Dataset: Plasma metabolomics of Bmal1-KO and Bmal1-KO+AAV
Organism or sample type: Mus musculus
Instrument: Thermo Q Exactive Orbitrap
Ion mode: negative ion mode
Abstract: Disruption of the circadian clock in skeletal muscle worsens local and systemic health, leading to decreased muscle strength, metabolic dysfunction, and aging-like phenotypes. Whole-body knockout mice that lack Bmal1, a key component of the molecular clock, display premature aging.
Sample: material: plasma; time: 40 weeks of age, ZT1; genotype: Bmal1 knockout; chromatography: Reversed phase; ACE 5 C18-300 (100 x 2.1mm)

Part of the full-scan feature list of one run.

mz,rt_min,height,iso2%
170.871,8.77,5.3e5,-
180.899,8.77,4.8e5,30
193.035,8.77,4.1e5,-
126.881,8.77,3.9e5,-
172.868,8.77,3.5e5,-
136.910,8.77,2.9e5,-
164.836,8.77,2.5e5,-
128.878,8.77,2.4e5,-
102.948,8.77,1.6e5,-
258.915,8.77,1.3e5,-
358.054,8.77,1.2e5,-
195.051,8.77,1.1e5,-
128.959,8.77,1.1e5,-
138.907,8.77,1.0e5,-
132.868,8.77,1.0e5,-
215.067,8.77,9.8e4,-
190.051,8.79,1.9e5,-
225.040,8.79,1.4e5,8
317.075,8.79,1.4e5,-
347.134,8.79,1.2e5,-
207.077,8.79,1.8e5,-
325.092,8.79,1.1e5,-
343.994,8.80,1.1e5,-
201.113,8.82,2.7e5,-
345.020,8.82,2.4e5,-
294.023,8.82,1.6e5,-
321.058,8.82,1.4e5,-
267.004,8.83,1.2e5,30
171.102,8.84,4.7e5,-
239.090,8.84,1.9e5,-
192.066,8.85,2.6e5,-
336.148,8.86,1.3e5,-
208.061,8.86,1.1e5,-
248.132,8.87,2.4e5,4
431.097,8.87,1.1e5,-
162.023,8.88,3.1e5,4
635.197,8.88,1.7e5,10
159.102,8.88,1.6e5,10
288.994,8.88,1.7e5,-
244.118,8.88,1.6e5,-
221.006,8.89,2.1e5,-
145.087,8.90,5.0e5,-
190.051,8.91,1.9e5,-
239.089,8.91,1.6e5,-
172.040,8.91,1.7e5,-
322.096,8.91,1.6e5,5
351.053,8.91,1.0e5,-
288.127,8.92,1.1e5,-
190.928,8.93,4.7e5,-
233.043,8.93,3.8e5,-
387.202,8.93,2.4e5,4
180.899,8.93,1.2e5,-
147.045,8.93,1.1e5,-
361.150,8.94,1.4e5,-
171.066,8.94,6.3e5,1
349.092,8.94,1.9e5,-
186.113,8.95,1.3e5,-
274.069,8.96,6.9e5,2
164.071,8.96,9.8e4,-
291.091,8.99,2.1e5,4
306.137,8.99,1.2e5,-
181.087,8.99,1.1e5,-
902.452,9.02,1.3e5,17
306.995,9.02,1.2e5,7
139.022,9.03,4.8e5,8
188.035,9.03,2.8e5,-
253.071,9.03,1.2e5,-
116.050,9.03,1.9e5,-
157.011,9.05,3.8e5,-
690.380,9.05,2.1e5,-
299.064,9.05,2.0e5,-
549.160,9.05,1.5e5,7
201.113,9.05,1.4e5,-
216.124,9.06,3.4e5,-
290.010,9.07,2.6e5,4
209.081,9.07,1.1e5,-
160.040,9.08,5.6e5,-
304.080,9.08,1.8e5,-
189.113,9.08,1.1e5,-
135.045,9.08,1.0e5,-
175.097,9.08,2.1e5,-
252.009,9.09,2.0e5,-
321.004,9.09,4.4e5,4
289.165,9.09,2.0e5,-
179.035,9.10,4.0e5,-
266.139,9.11,1.3e5,-
273.043,9.12,1.5e5,7
184.097,9.12,1.1e5,-
119.050,9.13,2.4e5,-
165.055,9.13,2.9e5,-
171.102,9.15,1.9e5,-
245.139,9.15,1.5e5,-
212.002,9.16,3.7e5,5
189.113,9.16,1.8e5,-
151.040,9.17,1.2e5,-
186.113,9.17,1.5e5,-
843.399,9.18,2.0e5,12
197.082,9.18,6.3e5,1
234.974,9.19,2.0e5,9
343.139,9.19,9.6e4,-
281.114,9.20,5.4e5,3
265.119,9.20,2.2e5,15
196.098,9.20,1.0e5,-
231.069,9.21,9.5e4,-
295.082,9.22,6.9e5,2
238.054,9.22,2.9e5,4
181.054,9.22,2.2e5,5
240.033,9.22,1.3e5,-
291.089,9.22,1.0e5,8
274.069,9.23,3.0e5,-
203.129,9.23,2.0e5,-
185.082,9.24,1.6e5,-
157.087,9.25,3.8e5,-
202.051,9.26,5.9e5,-
180.899,9.27,7.0e5,33
126.881,9.27,6.7e5,57
172.867,9.27,5.9e5,-
164.836,9.27,4.8e5,-
136.910,9.27,4.3e5,-
102.956,9.27,2.7e5,-
102.948,9.27,2.1e5,-
231.931,9.27,1.7e5,-
258.915,9.27,1.7e5,-
138.907,9.27,1.5e5,-
195.051,9.27,1.2e5,-
188.933,9.27,1.1e5,-
132.868,9.27,1.1e5,-
158.846,9.27,1.1e5,-
144.943,9.27,1.0e5,-
134.865,9.27,1.0e5,-
176.071,9.28,3.3e5,-
215.001,9.28,5.4e5,5
373.186,9.28,1.3e5,-
247.021,9.28,1.4e5,8
325.092,9.30,1.5e5,-
316.947,9.30,1.1e5,-
199.097,9.31,1.6e5,-
235.102,9.31,1.3e5,-
232.994,9.32,3.1e5,9
206.952,9.33,1.2e5,39
231.077,9.33,9.8e4,-
174.056,9.33,2.5e5,-
445.077,9.34,3.5e5,-
188.035,9.34,1.6e5,-
335.125,9.34,1.0e5,7
324.000,9.36,3.1e5,9
232.022,9.36,2.2e5,-
203.129,9.36,1.8e5,-
90.027,9.36,1.0e5,-
193.050,9.37,5.5e5,-
313.080,9.37,4.4e5,-
336.142,9.37,3.2e5,-
566.260,9.37,9.6e4,-
433.072,9.37,2.7e5,7
121.065,9.38,3.8e5,-
595.202,9.38,3.6e5,8
175.024,9.38,2.2e5,-
617.183,9.38,1.7e5,10
113.024,9.38,2.2e5,-
402.170,9.38,1.4e5,-
355.056,9.38,1.3e5,36
427.055,9.38,1.0e5,-
119.050,9.39,3.3e5,-
266.994,9.39,2.7e5,-
319.130,9.39,2.2e5,-
243.123,9.39,1.1e5,-
229.017,9.39,1.2e5,-
237.040,9.39,1.3e5,-
334.981,9.39,1.1e5,-
273.170,9.40,4.4e5,-
387.166,9.40,1.3e5,-
277.066,9.40,1.7e5,-
385.186,9.40,1.2e5,-
101.024,9.41,1.3e5,-
173.118,9.41,1.2e5,-
125.097,9.41,1.1e5,-
75.008,9.41,1.5e5,-
347.124,9.42,3.3e5,4
340.041,9.42,1.9e5,-
262.025,9.42,1.2e5,34
275.104,9.42,4.9e5,4
355.972,9.45,1.2e5,14
159.102,9.45,2.7e5,-
383.170,9.45,2.5e5,-
514.283,9.46,2.0e5,10
145.087,9.47,7.1e5,-
186.113,9.47,4.4e5,-
129.997,9.47,1.3e5,-
213.074,9.47,9.8e4,-
337.038,9.48,1.4e5,6
275.095,9.48,1.0e5,-
165.055,9.49,2.0e5,-
198.113,9.49,9.5e4,-
218.121,9.50,1.3e5,-
200.724,9.51,1.2e5,-
363.017,9.51,1.1e5,-
101.024,9.51,1.2e5,-
260.977,9.51,1.1e5,-
336.997,9.52,7.1e5,5
448.110,9.52,3.4e5,6
